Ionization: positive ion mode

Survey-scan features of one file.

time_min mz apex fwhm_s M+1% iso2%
3.86 1216.206 5.3e1 2 - -
3.86 615.143 2.3e1 4 - -
3.86 388.336 1.8e1 6 - -
3.86 597.123 5.2e1 3 - -
3.86 1193.251 2.2e1 2 - -
3.87 1199.176 5.5e1 3 - -
3.87 600.091 5.1e1 3 39 -
3.87 1200.196 2.3e1 4 - -
3.88 207.131 2.2e1 3 - -
3.89 1694.408 7.6e1 2 - -
3.89 113.958 2.4e1 3 - -
3.92 524.146 6.0e1 3 - -
3.92 724.072 3.4e1 4 - -
3.92 1246.261 1.8e1 3 - -
3.92 111.018 1.8e1 5 - -
3.92 451.105 3.1e1 3 - -
3.93 1277.197 3.9e1 4 - -
3.93 625.122 2.7e1 5 - -
3.93 659.137 2.0e1 4 - -
3.94 447.080 4.8e1 4 - -
3.94 649.106 3.9e1 4 - -
3.94 625.132 3.4e1 3 - -
3.94 662.042 2.7e1 3 - -
3.94 545.032 2.6e1 4 - -
3.94 1886.351 1.8e1 3 - -
3.96 787.182 7.1e1 3 - -
3.96 113.961 3.9e1 6 - -
3.97 640.252 6.9e1 3 49 -
3.97 177.051 3.0e1 4 - -
3.97 727.188 8.3e1 3 - -
3.97 130.961 3.8e1 6 - -
3.97 177.044 3.6e1 5 - -
3.98 422.145 8.4e1 3 - -
3.99 552.277 4.2e1 4 - -
4.01 207.130 4.3e1 2 - -
4.01 765.329 2.1e1 3 - -
4.03 357.105 7.2e1 4 - -
4.03 442.120 6.7e1 3 - -
4.03 610.248 6.4e1 3 - -
4.03 263.128 2.6e1 3 - -
4.03 561.019 3.1e1 3 - -
4.03 155.066 3.0e1 4 - -
4.03 141.955 2.6e1 16 - -
4.03 128.943 2.6e1 5 - -
4.04 272.108 4.4e1 4 - -
4.04 660.798 3.8e1 3 - -
4.05 452.213 6.3e1 2 - -
4.05 433.099 6.0e1 3 - -
4.05 603.098 3.5e1 4 - -
4.05 549.131 2.0e1 3 - -
4.06 957.111 7.4e1 2 - -
4.06 451.112 5.6e1 3 - -
4.06 619.052 3.7e1 2 - -
4.06 111.016 2.0e1 3 - -
4.08 339.499 4.3e1 3 - -
4.08 735.032 2.6e1 3 - -
4.09 613.133 3.8e1 4 - -
4.09 503.173 2.0e1 3 - -
4.10 612.142 7.9e1 7 - -
4.10 293.054 4.3e1 4 - -
4.10 431.234 2.4e1 6 - -
4.11 465.071 1.4e1 5 - -
4.12 592.230 2.3e1 4 - -
4.13 151.035 8.3e1 3 - -
4.14 159.095 4.5e1 2 - -
4.14 773.168 8.2e1 3 - -
4.15 603.092 5.4e1 5 - -
4.15 445.101 4.9e1 4 - -
4.15 113.962 2.9e1 3 - -
4.16 1184.192 7.0e1 4 52 -
4.16 567.967 5.2e1 3 - -
4.16 1746.319 3.8e1 3 - -
4.16 653.182 2.3e1 4 - -
4.17 565.707 4.0e1 5 - -
4.17 900.613 1.8e1 3 - -
4.17 667.048 1.4e1 4 - -
4.17 659.098 1.4e1 4 - -
4.18 664.049 6.2e1 4 - -
4.18 303.130 4.2e1 4 - -
4.18 665.060 3.6e1 3 28 -
4.18 593.595 1.5e1 3 - -
4.19 199.048 1.8e1 3 - -
4.20 409.198 2.1e1 3 - -
4.21 157.995 1.8e1 4 - -
4.22 177.050 3.4e1 3 - -
4.22 186.954 2.8e1 6 - -
4.22 692.343 1.7e1 3 - -
4.23 655.167 2.9e1 3 - -
4.23 435.204 2.0e1 4 - -
4.24 128.947 4.9e1 10 - -
4.24 610.242 6.7e1 2 - -
4.25 168.060 2.6e1 3 - -
4.28 650.064 5.5e1 3 - -
4.28 651.067 4.7e1 4 36 -
4.29 1245.227 4.9e1 3 - -
4.29 1246.196 3.0e1 3 - -
4.30 599.568 6.6e1 4 - -
4.30 1837.329 4.5e1 4 - -
4.30 518.205 2.7e1 4 - -
4.30 1061.473 2.3e1 3 - -
4.30 918.343 1.6e1 2 - -
4.30 636.219 6.0e1 3 - -
4.32 581.119 1.6e1 3 - -
4.33 818.172 2.7e1 3 - -
4.35 611.143 7.2e1 5 - -
4.35 817.203 5.0e1 3 - -
4.38 147.037 2.5e1 4 - -
4.39 197.076 7.1e1 3 - -
4.39 337.045 6.7e1 4 - -
4.39 105.030 5.8e1 3 - -
4.39 536.215 5.6e1 7 - -
4.39 664.056 3.6e1 6 - -
4.39 773.186 2.7e1 3 - -
4.40 756.184 7.5e1 5 - -
4.40 376.075 3.2e1 3 - -
4.41 1434.272 3.3e1 3 - -
4.41 772.190 3.1e1 3 - -
4.41 803.169 2.2e1 4 - -
4.41 143.105 2.1e1 3 - -
4.41 1543.369 5.5e1 3 124 -
4.41 628.943 5.4e1 5 - -
4.41 840.083 5.1e1 5 - -
4.41 345.144 3.7e1 3 - -
4.41 1272.269 1.7e1 4 - -
4.42 801.160 6.7e1 4 - -
4.42 809.161 6.7e1 5 - -
4.42 785.164 5.9e1 4 - -
4.42 930.076 1.5e1 4 - -
4.43 841.103 7.0e1 4 - -
4.43 1302.210 6.6e1 3 94 -
4.43 786.171 5.8e1 4 - -
4.43 657.151 2.7e1 2 - -
4.43 652.115 1.9e1 4 - -
4.44 219.094 7.0e1 3 - -
4.44 802.175 4.1e1 5 - -
4.44 593.122 2.6e1 4 - -
4.44 559.034 1.8e1 4 - -
4.44 835.162 1.6e1 2 - -
4.45 235.177 3.2e1 6 - -
4.46 130.963 4.3e1 12 - -
4.47 209.071 2.3e1 5 - -
4.48 593.132 5.0e1 5 - -
4.48 577.134 4.8e1 3 - -
4.48 804.395 2.6e1 6 - -
4.49 737.046 7.9e1 4 22 -
4.49 542.186 2.3e1 3 - -
4.50 771.191 5.4e1 4 - -
4.50 737.383 5.1e1 5 - -
4.50 115.961 1.5e1 9 - -
4.51 128.947 5.0e1 23 - -
4.51 515.216 3.1e1 3 - -
4.51 141.953 2.5e1 6 - -
4.52 682.120 8.0e1 3 - -
4.52 332.208 3.9e1 3 - -
4.53 597.149 3.9e1 4 - -
4.53 1365.260 3.4e1 2 - -
4.53 778.061 3.4e1 3 - -
4.53 186.949 2.6e1 8 - -
4.53 705.112 2.2e1 2 - -
4.53 699.122 2.1e1 3 - -
4.54 130.963 4.3e1 12 - -
4.55 578.153 2.1e1 3 - -
4.56 594.150 2.8e1 4 - -
4.57 772.018 3.0e1 3 - -
4.57 111.981 1.5e1 12 - -
4.58 128.951 3.6e1 4 - -
4.58 186.951 2.7e1 6 - -
4.59 111.013 3.1e1 7 - -
4.60 461.759 6.4e1 3 - -
4.60 611.142 5.4e1 9 - -
4.60 316.212 3.0e1 2 - -
4.60 112.009 1.6e1 4 - -
4.61 756.309 2.2e1 3 - -
4.62 581.134 7.6e1 2 - -
4.62 113.961 4.9e1 21 - -
4.63 163.127 6.2e1 4 - -
4.63 437.976 3.2e1 2 - -
4.63 481.220 2.8e1 3 - -
4.64 233.074 4.4e1 3 - -
4.64 554.212 2.8e1 4 - -
4.65 137.056 4.9e1 3 - -
4.66 612.136 1.6e1 6 - -
4.67 609.164 7.3e1 4 - -
4.67 468.222 2.6e1 3 - -
4.68 789.198 4.6e1 5 - -
4.68 111.016 3.1e1 24 - -
4.68 141.957 2.8e1 9 - -
4.69 540.228 4.5e1 5 - -
4.70 851.240 2.3e1 3 48 -
4.73 754.236 4.4e1 2 - -
4.74 831.209 7.7e1 3 - -
4.74 736.378 3.1e1 4 - -
4.75 112.014 1.5e1 15 - -
4.76 843.173 1.7e1 4 - -
4.79 565.153 2.0e1 5 - -
4.79 578.144 3.7e1 10 - -
4.80 111.015 3.1e1 15 - -
4.80 565.137 2.1e1 5 - -
4.81 186.950 2.8e1 6 - -
4.82 225.067 2.6e1 3 - -
4.83 147.041 4.5e1 4 - -
4.83 128.945 3.9e1 9 - -
4.83 374.997 1.9e1 4 - -
4.84 165.049 3.1e1 3 - -
4.84 111.979 1.4e1 6 - -
4.85 854.112 6.7e1 3 - -
4.85 1601.407 5.8e1 2 - -
4.85 763.162 5.6e1 4 - -
4.85 678.072 3.5e1 4 - -
4.85 827.659 2.7e1 2 - -
4.85 833.170 3.3e1 3 - -
4.85 815.181 3.3e1 5 - -
4.85 856.105 2.4e1 4 - -
4.86 1625.321 4.6e1 3 - -
4.86 1564.317 3.8e1 3 - -
4.86 812.646 3.1e1 4 - -
4.87 1565.288 4.1e1 4 - -
4.87 742.451 3.4e1 6 - -
4.87 777.834 3.0e1 3 - -
4.87 1265.316 2.4e1 3 - -
4.88 1594.296 6.6e1 4 120 -
4.88 1511.347 5.6e1 3 - -
4.88 797.654 5.2e1 4 - -
4.88 798.140 4.6e1 5 - -
4.88 413.054 3.3e1 5 - -
4.88 771.584 2.4e1 4 - -
4.89 785.183 4.7e1 3 - -
4.89 783.125 2.6e1 5 - -
4.90 624.260 4.7e1 4 - -
4.90 414.059 2.4e1 3 - -
4.90 946.276 2.1e1 2 - -
4.90 810.125 2.1e1 5 - -
4.92 463.115 5.9e1 5 - -
4.93 706.272 2.9e1 4 - -
4.94 225.071 4.6e1 4 - -
4.94 128.949 4.3e1 5 - -
4.94 175.142 3.8e1 2 - -
4.94 186.956 2.8e1 3 - -
4.96 130.963 4.2e1 26 - -
4.96 607.152 1.9e1 4 - -
4.97 355.107 7.2e1 4 - -
4.97 495.121 4.6e1 6 - -
4.98 182.184 5.1e1 3 - -
4.98 356.119 1.8e1 4 - -
4.98 991.249 1.5e1 3 - -
5.01 186.953 3.1e1 7 - -
5.02 510.221 8.1e1 3 - -
5.03 515.171 6.6e1 4 41 -
5.03 594.253 6.1e1 11 - -
5.03 569.801 4.6e1 4 - -
5.03 661.157 3.9e1 4 - -
5.03 570.285 2.2e1 3 - -
5.03 511.213 2.1e1 4 - -
5.04 578.146 7.9e1 9 - -
5.04 209.145 6.3e1 2 - -
5.04 569.292 6.3e1 4 - -
5.04 701.151 5.8e1 3 - -
5.05 801.213 4.7e1 4 - -
5.05 493.119 4.1e1 5 - -
5.06 545.185 4.1e1 3 - -
5.07 141.958 3.1e1 8 - -
5.08 509.109 7.8e1 4 - -
5.08 130.962 5.3e1 4 - -
5.08 111.016 3.6e1 20 - -
5.08 348.068 2.2e1 3 - -
5.09 128.947 4.1e1 5 - -
5.09 157.999 1.7e1 5 - -
5.10 111.013 3.4e1 6 - -
5.10 145.048 2.5e1 4 - -
5.11 307.095 6.6e1 4 - -
5.12 463.151 4.4e1 5 - -
5.12 401.146 3.3e1 5 - -
5.12 838.719 3.1e1 4 - -
5.12 478.101 2.7e1 4 - -
5.12 552.239 7.3e1 3 - -
5.13 788.180 3.4e1 3 - -
5.14 191.140 3.2e1 3 - -
5.14 133.103 1.9e1 3 - -
5.15 594.260 5.4e1 4 - -
5.15 774.216 2.6e1 4 - -
5.16 130.964 4.8e1 7 - -
5.16 336.177 2.5e1 3 - -
5.18 594.250 5.3e1 3 - -
5.18 799.153 6.8e1 5 47 -
5.19 128.949 5.6e1 13 - -
5.21 503.179 6.0e1 3 - -
5.21 357.126 3.3e1 4 - -
5.22 141.956 4.0e1 8 - -
5.22 509.125 2.7e1 4 - -
5.23 550.216 2.3e1 3 - -
5.23 401.152 5.0e1 4 - -
5.23 130.961 4.4e1 14 - -
5.23 105.031 3.1e1 4 - -
5.23 186.950 2.7e1 5 - -
5.23 123.041 2.6e1 4 - -
5.23 463.117 1.9e1 4 - -
5.24 141.954 2.7e1 9 - -
5.24 762.231 1.4e1 5 - -
5.25 891.161 4.0e1 3 - -
5.25 149.020 2.4e1 5 - -
5.25 383.145 1.6e1 5 - -
5.29 588.068 7.4e1 4 - -
5.29 771.203 7.2e1 4 - -
5.29 592.031 6.6e1 5 - -
5.29 523.236 1.7e1 5 - -
5.29 1007.211 6.0e1 5 - -
5.29 525.107 5.2e1 5 - -
5.29 1530.251 4.9e1 4 135 -
5.29 1023.206 1.8e1 4 - -
5.29 787.177 1.6e1 3 - -
5.29 428.204 1.5e1 3 - -
5.30 830.169 5.6e1 5 - -
5.30 989.226 5.5e1 3 - -
5.30 469.035 3.4e1 3 - -
5.30 1500.311 2.4e1 3 - -
5.30 311.137 1.9e1 4 - -
5.30 743.228 1.5e1 4 - -
5.31 494.706 5.6e1 5 - -
5.31 956.228 5.5e1 3 - -
5.31 589.069 2.2e1 5 - -
5.32 757.180 5.6e1 4 - -
5.32 565.146 3.5e1 4 - -
5.32 509.107 3.3e1 4 - -
5.32 215.181 3.3e1 4 - -
5.32 590.072 3.0e1 4 - -
5.33 508.102 4.0e1 4 - -
5.33 211.088 2.4e1 3 - -
5.34 776.189 1.7e1 3 - -
5.34 845.190 6.5e1 3 - -
5.34 351.064 4.5e1 4 - -
5.36 993.251 4.2e1 3 - -
5.36 149.129 3.3e1 3 - -
5.38 1044.158 1.8e1 2 - -
5.40 520.217 4.8e1 10 - -
5.40 867.240 2.1e1 6 - -
5.40 836.237 3.3e1 3 - -
5.40 801.219 3.2e1 4 - -
5.41 113.961 4.9e1 8 - -
5.43 802.215 1.5e1 7 - -
5.45 186.953 3.1e1 12 - -
5.45 113.959 4.5e1 3 - -
5.45 110.014 1.7e1 16 - -
5.46 803.228 2.3e1 4 - -
5.47 491.100 3.2e1 4 - -
5.48 169.976 1.5e1 3 - -
5.49 175.142 4.3e1 4 - -
5.49 441.211 2.5e1 3 - -
5.51 113.961 4.7e1 4 - -
5.51 963.241 3.9e1 3 - -
5.52 771.193 6.5e1 7 33 -
5.52 641.182 2.6e1 5 - -
5.52 1181.309 2.1e1 2 - -
5.52 401.142 1.9e1 3 - -
5.52 1229.331 1.8e1 4 - -
5.53 711.178 6.4e1 4 39 -
5.53 514.137 3.6e1 3 - -
5.53 177.046 1.9e1 5 - -
5.54 791.155 2.5e1 4 - -
5.54 112.010 1.6e1 6 - -
5.55 671.186 6.7e1 4 - -
5.55 714.184 5.4e1 3 - -
5.55 128.948 4.7e1 14 - -
5.55 969.364 1.5e1 7 - -
5.56 835.243 6.8e1 2 - -
5.56 141.957 3.6e1 4 - -
5.56 715.179 6.1e1 5 - -
5.56 433.227 3.1e1 3 - -
5.56 793.185 3.0e1 5 - -
5.57 317.236 6.0e1 3 - -
5.57 713.212 2.8e1 5 - -
5.57 574.150 1.6e1 2 - -
5.58 285.054 2.0e1 3 - -
5.60 796.282 1.5e1 4 - -
5.61 113.959 5.4e1 11 - -
5.61 861.218 1.7e1 6 - -
5.61 158.001 1.5e1 4 - -
5.62 660.176 7.6e1 4 - -
5.62 468.224 4.4e1 4 - -
5.62 111.014 3.5e1 5 - -
5.64 141.955 3.2e1 5 - -
5.64 564.256 1.6e1 4 - -
5.66 128.949 5.6e1 12 - -
5.66 249.101 2.1e1 4 - -
5.67 419.142 3.0e1 3 30 -
5.68 799.179 1.4e1 3 69 -
5.70 589.137 2.2e1 4 - -
5.70 671.197 2.2e1 5 - -
5.71 141.955 3.2e1 6 - -
5.71 177.053 1.4e1 2 - -
5.72 711.163 6.1e1 3 - -
5.72 145.928 1.5e1 5 - -
5.74 285.166 1.8e1 5 - -
5.77 331.075 6.8e1 4 - -
5.77 330.063 3.1e1 4 - -
5.78 253.138 2.7e1 3 - -
5.79 111.013 4.3e1 4 - -
5.81 111.981 1.9e1 29 - -
5.81 1124.473 1.8e1 5 - -
5.82 128.944 3.9e1 4 - -
5.82 635.254 1.5e1 3 - -
